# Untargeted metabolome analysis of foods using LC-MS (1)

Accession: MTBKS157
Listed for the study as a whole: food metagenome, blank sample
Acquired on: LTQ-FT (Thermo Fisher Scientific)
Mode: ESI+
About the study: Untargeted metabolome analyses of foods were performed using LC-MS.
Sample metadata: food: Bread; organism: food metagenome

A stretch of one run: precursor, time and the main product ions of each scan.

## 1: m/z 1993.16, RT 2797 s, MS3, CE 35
strong (>30%): 1884.312 1943.946 1948.616 1949.236 1960.757
medium (5-30%): 1768.128 1786.929 1809.751 1906.488 1908.129 1917.811 1932.513 1946.815 1952.233 1955.498 1963.446 1965.859 1972.823 1982.066 1982.777 1985.973 1991.411
weak (<5%): 872.686 1931.227 1938.759 1966.686 1969.992

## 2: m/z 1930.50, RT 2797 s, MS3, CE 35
strong (>30%): 1880.158 1924.570
medium (5-30%): 1927.061

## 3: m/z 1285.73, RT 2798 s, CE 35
strong (>30%): 1049.256 1110.670 1140.576 1172.024 1178.362 1267.569 1276.935
medium (5-30%): 404.327 422.315 441.242 468.277 479.662 629.593 694.491 742.175 747.700 912.089 930.707 944.388 985.674 1088.192 1154.652 1156.289 1170.237 1187.645 1257.600 1268.662

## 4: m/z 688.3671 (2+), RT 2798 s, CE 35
strong (>30%): 177.248 409.600 467.333 482.798 509.267 539.073 542.334 630.948 672.043 749.380 826.491 937.439 1079.269 1153.172 1260.655
medium (5-30%): 515.156 549.986 684.637

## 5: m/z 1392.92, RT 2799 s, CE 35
strong (>30%): 753.474 790.554 1150.632 1374.984
medium (5-30%): 414.844 1295.493

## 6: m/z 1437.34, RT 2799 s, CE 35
strong (>30%): 601.542 738.241 763.351 831.500 861.836 1194.509 1308.939 1342.792 1366.403 1394.745 1413.930 1419.805

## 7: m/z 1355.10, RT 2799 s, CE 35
strong (>30%): 795.219 1137.693 1199.531 1295.771 1338.951
medium (5-30%): 422.955 736.958 992.203 1337.641

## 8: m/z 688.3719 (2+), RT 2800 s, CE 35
strong (>30%): 417.309 550.224 667.637 677.826 799.722 826.585 1260.625
medium (5-30%): 404.104 409.224 414.561 421.015 436.937 506.603 513.178 557.224 568.210 573.567 607.444 614.409 617.766 630.842 645.365 670.318 675.670 683.548 711.698 769.505 780.189 784.515 803.453 827.567 876.172 899.132 908.732 959.527 1239.233

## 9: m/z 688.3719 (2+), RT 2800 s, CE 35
strong (>30%): 550.226 826.618 1260.654
medium (5-30%): 417.335 437.078 568.588 573.543 607.375 616.781 630.698 631.311 679.745 769.576 774.005 803.278 939.548 959.607 1016.729 1261.806
weak (<5%): 274.330 302.191 460.967 621.962 636.488 659.920 681.344 711.613 762.290 776.183 794.202 796.670 827.627

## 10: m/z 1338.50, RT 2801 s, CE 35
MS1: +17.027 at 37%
strong (>30%): 679.390 1018.056 1245.457 1264.608 1298.417 1331.831

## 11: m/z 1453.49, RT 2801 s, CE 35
strong (>30%): 422.719 634.279 1133.908 1342.626
medium (5-30%): 535.968 990.817 1435.108

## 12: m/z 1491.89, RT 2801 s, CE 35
strong (>30%): 1026.532 1474.693
medium (5-30%): 625.000

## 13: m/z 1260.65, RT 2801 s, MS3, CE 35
strong (>30%): 1232.768
medium (5-30%): 960.034 992.483 1020.721
weak (<5%): 1112.635

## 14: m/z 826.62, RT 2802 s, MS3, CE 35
strong (>30%): 291.740
medium (5-30%): 219.216 337.629 466.931

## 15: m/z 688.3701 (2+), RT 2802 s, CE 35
strong (>30%): 550.271 573.516 630.867 769.558 826.572 959.712 1260.597
medium (5-30%): 284.752 302.026 436.997 458.207 473.292 486.557 504.360 567.317 568.604 616.765 631.946 644.263 649.232 659.452 665.169 671.413 698.108 735.949 747.000 803.025 824.870 834.383 855.790 908.767 939.963 950.233 1261.256
weak (<5%): 941.662 1016.446

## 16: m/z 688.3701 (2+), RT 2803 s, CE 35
strong (>30%): 550.159 573.442 630.835 803.273 826.613 959.551 1260.719
medium (5-30%): 437.059 568.471 607.178 616.716 617.366 632.089 670.304 711.547 769.458 939.598 960.591 1016.571 1261.825
weak (<5%): 302.114 360.292 417.189 470.470 510.817 522.112 574.492 770.059

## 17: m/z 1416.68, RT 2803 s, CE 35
strong (>30%): 607.305 934.734 996.566 1365.296 1376.736 1399.847
medium (5-30%): 639.216 963.759 1057.785 1138.859 1174.798 1244.239 1301.713 1310.127 1344.656

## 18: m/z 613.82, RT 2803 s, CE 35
strong (>30%): 279.689 342.285 541.427 596.337 597.448 606.424
medium (5-30%): 361.380 389.198 445.388 469.215 484.247 495.255 595.180

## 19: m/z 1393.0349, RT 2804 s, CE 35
strong (>30%): 745.327 1262.243 1336.425 1375.813
medium (5-30%): 580.629 718.014 814.205 1149.414 1193.509 1197.934 1266.208 1308.286 1344.847 1348.436 1374.288

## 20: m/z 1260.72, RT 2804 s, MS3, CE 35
strong (>30%): 1232.708
medium (5-30%): 719.541 959.724 1020.899
weak (<5%): 992.709 1218.732

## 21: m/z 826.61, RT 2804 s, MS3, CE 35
strong (>30%): 235.434 565.531 627.371 711.531
medium (5-30%): 795.624

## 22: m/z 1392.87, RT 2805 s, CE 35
strong (>30%): 623.192 969.046 1003.438 1137.063 1292.593 1358.685
medium (5-30%): 506.177 624.403 631.014 702.514 798.879 934.472

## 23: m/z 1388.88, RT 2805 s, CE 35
strong (>30%): 819.405 934.904 1260.802 1322.847 1371.020 1371.970
medium (5-30%): 534.134 722.590 970.615 1004.632

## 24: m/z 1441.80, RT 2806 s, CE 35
strong (>30%): 761.133 944.990 999.304 1126.460 1300.193 1423.732
medium (5-30%): 1166.050

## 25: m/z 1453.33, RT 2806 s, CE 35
strong (>30%): 751.703 1228.743 1434.476
medium (5-30%): 1027.406 1205.230

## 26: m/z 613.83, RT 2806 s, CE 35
strong (>30%): 353.977 448.891 480.951 595.353 597.494 598.313
medium (5-30%): 226.282 283.230 320.314 346.713 371.320 389.319 558.623 568.258 584.704 596.512 599.435

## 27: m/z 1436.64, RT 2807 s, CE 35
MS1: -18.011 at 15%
strong (>30%): 597.351 1044.202 1048.629 1081.794 1095.528 1418.658
medium (5-30%): 856.471 1014.464 1118.287 1291.745 1417.481

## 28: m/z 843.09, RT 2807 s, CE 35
strong (>30%): 663.200 756.163 767.525 831.654 833.885
medium (5-30%): 260.088 336.068 745.619 755.537 787.128 807.567 810.818 834.564

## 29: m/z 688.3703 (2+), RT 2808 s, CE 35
strong (>30%): 437.403 463.403 470.809 507.083 560.274 620.348 666.395 670.672 671.667 826.808 939.624 1261.998
medium (5-30%): 479.633 550.391 640.634 1017.561

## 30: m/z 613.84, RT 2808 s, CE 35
strong (>30%): 365.444 385.813 389.239 420.352 517.283 525.285 596.441
medium (5-30%): 302.172 337.243 354.265 450.135 482.438 555.436 569.468 580.612

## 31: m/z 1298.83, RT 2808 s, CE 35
strong (>30%): 1089.030 1186.217
medium (5-30%): 772.757 779.971

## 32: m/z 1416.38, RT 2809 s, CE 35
strong (>30%): 1087.177 1333.378 1385.860
medium (5-30%): 515.920 602.160 781.787 937.838 1062.793 1398.918

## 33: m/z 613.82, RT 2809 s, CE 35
strong (>30%): 361.327 362.304 482.457 543.195 570.398 572.111 596.423 597.377
medium (5-30%): 354.330 428.461 480.199 495.143 580.536 595.206

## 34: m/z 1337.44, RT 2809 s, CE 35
strong (>30%): 1090.604 1316.612 1318.335 1320.505
medium (5-30%): 632.561 708.370 1031.645 1107.328 1111.553 1126.940 1145.006 1231.566 1297.138

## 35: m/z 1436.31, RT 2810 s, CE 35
strong (>30%): 1216.480 1375.804 1400.444 1413.902
medium (5-30%): 428.367 1197.017 1422.157

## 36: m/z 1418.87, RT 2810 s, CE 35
strong (>30%): 1273.099 1400.781
medium (5-30%): 794.315 845.254 1150.335 1163.995 1220.507

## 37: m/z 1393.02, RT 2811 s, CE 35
strong (>30%): 1228.999 1246.295 1374.776 1375.705 1378.074
medium (5-30%): 955.504 1348.918 1353.855 1355.772 1358.647

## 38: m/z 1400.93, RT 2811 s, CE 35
strong (>30%): 590.077 711.498 1221.623 1319.229 1373.020 1382.885 1383.780
medium (5-30%): 463.290 551.032 826.730 912.508 983.428 1145.416 1174.972

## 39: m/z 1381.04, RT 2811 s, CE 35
strong (>30%): 711.353 865.504 888.441 1120.491 1139.767 1201.469 1336.949 1360.468 1362.515
medium (5-30%): 451.220 526.236 628.901 661.540 795.053 851.289 856.538 946.224 970.388 995.929 1140.894 1252.704 1264.878 1265.530 1310.281 1332.672 1352.753 1363.719

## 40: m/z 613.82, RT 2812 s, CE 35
strong (>30%): 226.202 398.480 501.887 585.380 596.622 599.398
medium (5-30%): 354.396 358.897 361.138 389.443 432.189 469.552 553.286 569.942 586.592
